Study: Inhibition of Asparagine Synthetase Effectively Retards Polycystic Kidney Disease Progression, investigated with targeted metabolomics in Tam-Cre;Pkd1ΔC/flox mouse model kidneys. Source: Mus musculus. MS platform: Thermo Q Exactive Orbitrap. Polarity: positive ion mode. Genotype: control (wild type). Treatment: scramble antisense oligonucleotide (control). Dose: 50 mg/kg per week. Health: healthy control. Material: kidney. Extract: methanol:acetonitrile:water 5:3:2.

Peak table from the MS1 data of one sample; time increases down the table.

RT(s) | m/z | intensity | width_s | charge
109 | 547.333 | 3.6e5 | 1 | -
109 | 285.084 | 3.6e5 | 1 | -
109 | 534.312 | 3.2e5 | 1 | -
109 | 289.139 | 3.1e5 | 1 | -
109 | 228.123 | 2.7e5 | 2 | -
109 | 373.149 | 2.4e5 | 2 | -
109 | 461.108 | 2.4e5 | 1 | -
109 | 170.469 | 2.2e5 | 8 | -
109 | 416.264 | 2.1e5 | 1 | -
109 | 274.128 | 2.1e5 | 2 | -
109 | 133.052 | 1.6e5 | 2 | -
109 | 356.116 | 1.6e5 | 1 | -
109 | 163.112 | 1.5e5 | 2 | -
109 | 191.143 | 1.3e5 | 5 | -
109 | 315.228 | 1.2e5 | 1 | -
109 | 231.134 | 1.1e5 | 3 | -
109 | 425.178 | 8.0e4 | 1 | -
109 | 279.134 | 1.5e6 | 1 | 1
109 | 316.212 | 1.3e6 | 1 | 1
109 | 76.039 | 7.3e5 | 2 | -
109 | 652.412 | 6.9e5 | 1 | -
109 | 243.134 | 6.4e5 | 1 | -
109 | 218.139 | 6.3e5 | 2 | -
109 | 304.212 | 6.2e5 | 1 | -
109 | 232.118 | 6.0e5 | 1 | -
109 | 348.722 | 4.3e5 | 1 | -
109 | 110.522 | 4.3e5 | 2 | -
109 | 212.128 | 4.0e5 | 2 | -
109 | 256.154 | 3.8e5 | 2 | -
109 | 303.155 | 3.8e5 | 1 | -
109 | 222.076 | 3.8e5 | 1 | -
109 | 318.196 | 3.7e5 | 1 | -
109 | 99.014 | 3.3e5 | 7 | -
109 | 696.438 | 3.3e5 | 1 | -
109 | 270.170 | 3.1e5 | 1 | -
109 | 147.044 | 2.9e5 | 1 | -
109 | 326.709 | 2.4e5 | 1 | -
109 | 94.045 | 2.0e5 | 59 | -
109 | 164.071 | 2.0e5 | 1 | -
109 | 197.117 | 1.7e5 | 5 | -
109 | 195.088 | 1.7e5 | 1 | -
109 | 337.700 | 1.6e5 | 1 | -
109 | 258.116 | 1.5e5 | 1 | -
109 | 331.138 | 1.4e5 | 3 | -
109 | 269.175 | 1.3e5 | 2 | -
109 | 296.147 | 1.3e5 | 1 | -
109 | 265.118 | 1.3e5 | 1 | -
109 | 288.127 | 1.1e5 | 1 | -
109 | 303.144 | 1.1e5 | 1 | -
109 | 271.154 | 9.2e4 | 5 | -
109 | 112.520 | 7.8e4 | 7 | -
109 | 433.113 | 8.2e5 | 1 | 1
109 | 275.106 | 8.1e5 | 1 | -
109 | 379.249 | 6.2e5 | 1 | -
109 | 190.107 | 6.2e5 | 1 | -
109 | 372.238 | 5.2e5 | 1 | 1
109 | 401.262 | 4.9e5 | 1 | -
109 | 362.222 | 4.3e5 | 2 | -
109 | 370.735 | 4.1e5 | 1 | -
109 | 384.235 | 4.1e5 | 1 | -
109 | 225.160 | 2.8e5 | 2 | -
109 | 256.118 | 2.8e5 | 2 | -
109 | 193.143 | 1.9e5 | 1 | -
109 | 798.956 | 1.6e5 | 3 | -
109 | 193.122 | 1.6e5 | 5 | -
109 | 345.153 | 1.4e5 | 2 | -
109 | 274.165 | 1.4e5 | 1 | -
109 | 189.149 | 1.4e5 | 1 | -
109 | 262.129 | 1.2e5 | 1 | -
109 | 272.186 | 1.1e5 | 1 | -
109 | 302.160 | 9.8e4 | 4 | -
109 | 203.110 | 9.6e5 | 1 | -
109 | 177.055 | 9.5e5 | 1 | -
109 | 215.125 | 7.0e5 | 1 | -
109 | 423.275 | 4.5e5 | 1 | -
109 | 257.081 | 4.2e5 | 1 | -
109 | 445.288 | 4.1e5 | 1 | -
109 | 200.128 | 4.1e5 | 2 | -
109 | 414.762 | 3.5e5 | 1 | -
109 | 245.150 | 3.1e5 | 2 | -
109 | 387.201 | 3.1e5 | 2 | -
109 | 467.301 | 2.6e5 | 1 | -
109 | 181.122 | 2.6e5 | 2 | -
109 | 450.139 | 2.4e5 | 1 | -
109 | 380.192 | 2.4e5 | 1 | -
109 | 211.169 | 2.4e5 | 2 | -
109 | 428.262 | 2.0e5 | 1 | -
109 | 383.168 | 2.0e5 | 1 | -
109 | 171.138 | 1.9e5 | 2 | -
109 | 157.122 | 1.6e5 | 1 | -
109 | 385.147 | 1.6e5 | 1 | -
109 | 337.139 | 1.5e5 | 1 | -
109 | 193.159 | 1.5e5 | 4 | -
109 | 201.112 | 1.4e5 | 5 | -
109 | 239.175 | 1.2e5 | 2 | -
109 | 244.118 | 1.2e5 | 2 | -
109 | 139.112 | 1.2e5 | 2 | -
109 | 253.144 | 1.2e5 | 8 | -
109 | 420.223 | 1.0e5 | 2 | -
109 | 223.133 | 8.9e4 | 7 | -
110 | 252.087 | 9.9e5 | 2 | 1
110 | 272.131 | 6.3e5 | 1 | -
110 | 319.126 | 4.6e5 | 2 | -
110 | 357.152 | 4.2e5 | 1 | -
110 | 376.150 | 3.7e5 | 1 | -
110 | 204.123 | 3.7e5 | 2 | -
110 | 165.091 | 3.5e5 | 2 | -
110 | 183.102 | 3.3e5 | 2 | -
110 | 170.118 | 3.3e5 | 1 | -
110 | 277.118 | 3.2e5 | 2 | -
110 | 352.197 | 3.1e5 | 1 | -
110 | 323.109 | 2.8e5 | 2 | -
110 | 286.128 | 2.7e5 | 1 | -
110 | 878.751 | 2.6e5 | 1 | -
110 | 239.164 | 2.3e5 | 2 | -
110 | 434.195 | 1.9e5 | 1 | -
110 | 489.314 | 1.9e5 | 1 | -
110 | 878.551 | 1.9e5 | 2 | -
110 | 149.023 | 1.7e5 | 1 | -
110 | 169.086 | 1.5e5 | 6 | -
110 | 151.112 | 1.3e5 | 5 | -
110 | 213.149 | 1.2e5 | 8 | -
110 | 799.047 | 1.2e5 | 3 | -
110 | 555.354 | 1.2e5 | 1 | -
110 | 297.144 | 1.6e6 | 1 | 1
110 | 295.078 | 5.3e5 | 1 | -
110 | 329.159 | 5.1e5 | 84 | 1
110 | 447.092 | 4.1e5 | 2 | 1
110 | 373.222 | 3.9e5 | 2 | -
110 | 234.116 | 3.2e5 | 1 | -
110 | 162.055 | 2.9e5 | 2 | -
110 | 878.651 | 2.6e5 | 2 | -
110 | 475.247 | 2.4e5 | 1 | -
110 | 334.132 | 2.4e5 | 2 | -
110 | 248.095 | 2.3e5 | 2 | -
110 | 304.154 | 2.2e5 | 1 | -
110 | 275.011 | 2.1e5 | 1 | -
110 | 158.523 | 2.1e5 | 1 | -
110 | 361.222 | 2.1e5 | 85 | -
110 | 255.134 | 1.9e5 | 1 | -
110 | 248.132 | 1.8e5 | 1 | -
110 | 435.129 | 1.5e5 | 1 | -
110 | 306.137 | 1.1e5 | 4 | -
110 | 681.361 | 1.0e5 | 4 | -
110 | 231.022 | 1.0e5 | 1 | -
110 | 267.120 | 9.5e4 | 2 | -
110 | 235.169 | 8.1e4 | 2 | -
110 | 219.138 | 8.0e4 | 2 | -
110 | 134.027 | 1.4e6 | 1 | -
110 | 389.217 | 9.5e5 | 1 | 1
110 | 174.022 | 7.0e5 | 2 | -
110 | 113.096 | 6.6e5 | 1 | -
110 | 218.211 | 6.6e5 | 1 | -
110 | 213.142 | 5.0e5 | 2 | -
110 | 171.099 | 3.8e5 | 2 | -
110 | 317.189 | 3.7e5 | 1 | -
110 | 258.134 | 3.5e5 | 2 | -
110 | 175.148 | 3.5e5 | 2 | -
110 | 363.238 | 3.4e5 | 3 | -
110 | 336.165 | 3.3e5 | 1 | -
110 | 341.121 | 3.3e5 | 1 | -
110 | 177.164 | 3.1e5 | 1 | -
110 | 214.107 | 3.1e5 | 2 | -
110 | 240.123 | 2.7e5 | 3 | -
110 | 169.122 | 2.6e5 | 4 | -
110 | 143.107 | 2.4e5 | 2 | -
110 | 158.027 | 2.4e5 | 1 | -
110 | 385.220 | 2.2e5 | 3 | -
110 | 196.097 | 2.0e5 | 1 | -
110 | 225.110 | 1.9e5 | 1 | -
110 | 213.185 | 1.9e5 | 1 | -
110 | 371.131 | 1.8e5 | 3 | -
110 | 123.117 | 1.7e5 | 3 | -
110 | 799.139 | 1.7e5 | 2 | -
110 | 411.199 | 1.7e5 | 1 | -
110 | 235.133 | 1.6e5 | 2 | -
110 | 310.978 | 1.5e5 | 2 | -
110 | 195.174 | 1.4e5 | 1 | -
110 | 255.159 | 1.4e5 | 7 | -
110 | 280.115 | 1.2e5 | 3 | -
110 | 262.111 | 1.2e5 | 1 | -
110 | 269.211 | 1.2e5 | 21 | -
110 | 218.102 | 1.2e5 | 1 | -
110 | 471.090 | 1.2e5 | 1 | -
110 | 88.022 | 1.1e5 | 1 | -
110 | 207.101 | 1.0e5 | 6 | -
110 | 281.175 | 1.0e5 | 1 | -
110 | 155.070 | 9.2e4 | 11 | -
110 | 273.076 | 1.2e6 | 1 | 1
110 | 374.254 | 1.1e6 | 1 | 1
110 | 266.136 | 9.6e5 | 1 | -
110 | 274.201 | 3.6e5 | 1 | -
110 | 466.134 | 3.4e5 | 1 | -
110 | 448.211 | 2.9e5 | 1 | -
110 | 311.070 | 2.9e5 | 1 | -
110 | 286.201 | 2.1e5 | 1 | -
110 | 366.176 | 2.0e5 | 1 | -
110 | 90.008 | 1.8e5 | 2 | -
110 | 159.044 | 1.8e5 | 1 | -
110 | 213.112 | 1.8e5 | 3 | -
